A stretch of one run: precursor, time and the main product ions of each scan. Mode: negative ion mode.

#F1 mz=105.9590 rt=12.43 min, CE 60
Mz = [53.886, 54.077, 59.689, 64.218, 65.013, 81.320, 86.684, 105.959];
rel_int = [1, 1, 1, 1, 3, 1, 1, 100];

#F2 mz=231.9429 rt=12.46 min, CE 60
Mz = [61.987];
rel_int = [100];

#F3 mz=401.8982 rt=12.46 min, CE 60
Mz = [61.987];
rel_int = [100];

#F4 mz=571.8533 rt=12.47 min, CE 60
Mz = [92.343, 109.641, 309.089, 521.115, 545.530];
rel_int = [100, 18, 19, 26, 18];

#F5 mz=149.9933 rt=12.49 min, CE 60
Mz = [51.005, 54.135, 59.755, 61.987, 63.991, 94.165, 114.317];
rel_int = [53, 56, 57, 76, 100, 66, 67];

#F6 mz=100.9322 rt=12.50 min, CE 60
Mz = [99.924, 100.925, 100.932, 100.959];
rel_int = [100, 8, 6, 10];

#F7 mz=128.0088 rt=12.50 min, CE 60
Mz = [50.803, 92.341, 92.346, 100.558];
rel_int = [35, 100, 51, 40];

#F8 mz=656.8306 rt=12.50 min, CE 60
Mz = [92.343, 184.666, 367.905];
rel_int = [100, 13, 15];

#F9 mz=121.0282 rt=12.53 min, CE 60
Mz = [62.025, 65.997, 68.096, 88.086];
rel_int = [47, 100, 47, 54];

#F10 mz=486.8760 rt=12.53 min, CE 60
Mz = [92.343, 120.633, 132.513, 206.681, 257.956, 448.200];
rel_int = [100, 59, 64, 86, 72, 82];

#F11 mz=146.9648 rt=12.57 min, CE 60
Mz = [61.987];
rel_int = [100];

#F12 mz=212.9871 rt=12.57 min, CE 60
Mz = [50.063, 50.826, 53.600, 57.482, 61.987, 82.765, 89.824, 98.201, 211.425];
rel_int = [14, 11, 14, 16, 100, 15, 14, 16, 18];

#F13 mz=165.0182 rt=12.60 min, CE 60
Mz = [51.368, 52.272, 56.438, 66.008, 89.924, 91.325, 123.364, 134.940];
rel_int = [10, 11, 12, 100, 16, 14, 14, 12];

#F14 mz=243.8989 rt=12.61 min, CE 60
Mz = [61.987];
rel_int = [100];

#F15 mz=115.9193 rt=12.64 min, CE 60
Mz = [99.924, 100.924, 115.919];
rel_int = [100, 8, 12];

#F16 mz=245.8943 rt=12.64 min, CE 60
Mz = [61.987];
rel_int = [100];

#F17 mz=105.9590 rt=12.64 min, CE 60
Mz = [64.005, 65.013, 105.959];
rel_int = [4, 8, 100];

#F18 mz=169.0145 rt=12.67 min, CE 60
Mz = [57.768, 62.087, 65.825, 65.997, 92.341, 107.578, 114.008];
rel_int = [7, 8, 10, 100, 12, 9, 17];

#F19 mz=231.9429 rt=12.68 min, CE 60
Mz = [61.987];
rel_int = [100];

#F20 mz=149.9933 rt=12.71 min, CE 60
Mz = [50.802, 55.432, 60.503, 61.987, 63.796, 63.991, 119.194, 131.448];
rel_int = [57, 58, 67, 66, 53, 100, 63, 69];

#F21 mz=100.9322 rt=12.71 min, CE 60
Mz = [61.987, 100.932];
rel_int = [11, 100];

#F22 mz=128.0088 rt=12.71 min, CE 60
Mz = [61.375, 92.343, 108.489, 111.256, 116.302];
rel_int = [16, 100, 16, 18, 16];

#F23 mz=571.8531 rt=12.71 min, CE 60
Mz = [81.659, 92.343, 119.678, 188.771, 347.743];
rel_int = [48, 100, 49, 57, 61];

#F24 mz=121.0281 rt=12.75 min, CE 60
Mz = [59.621, 65.027, 65.997, 92.344, 104.755, 113.767, 116.449];
rel_int = [20, 22, 61, 100, 25, 23, 23];

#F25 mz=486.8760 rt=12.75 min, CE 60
Mz = [80.866, 101.044, 106.455, 136.493];
rel_int = [86, 93, 81, 100];

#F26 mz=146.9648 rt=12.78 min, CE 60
Mz = [61.987];
rel_int = [100];

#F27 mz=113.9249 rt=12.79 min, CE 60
Mz = [97.930, 113.925];
rel_int = [100, 25];

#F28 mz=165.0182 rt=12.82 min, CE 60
Mz = [58.351, 61.987, 66.008, 89.924, 102.494, 127.194];
rel_int = [10, 14, 100, 25, 12, 10];

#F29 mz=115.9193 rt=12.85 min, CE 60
Mz = [99.924, 100.924, 115.919];
rel_int = [100, 9, 13];

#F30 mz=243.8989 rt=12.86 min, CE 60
Mz = [61.987];
rel_int = [100];

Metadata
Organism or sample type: Rattus norvegicus
MS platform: Thermo Q Exactive Orbitrap
Sample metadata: material: feces; treatment: Rhododendron molle extract; dose: 0.315 g/kg body weight; health: CCl4-induced liver fibrosis; time: 2 weeks
Data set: Bashaga Mongolian medicine anti-liver based on ' intestinal flora-tryptophan metabolism-liver axis ' Study on the mechanism of fiber action
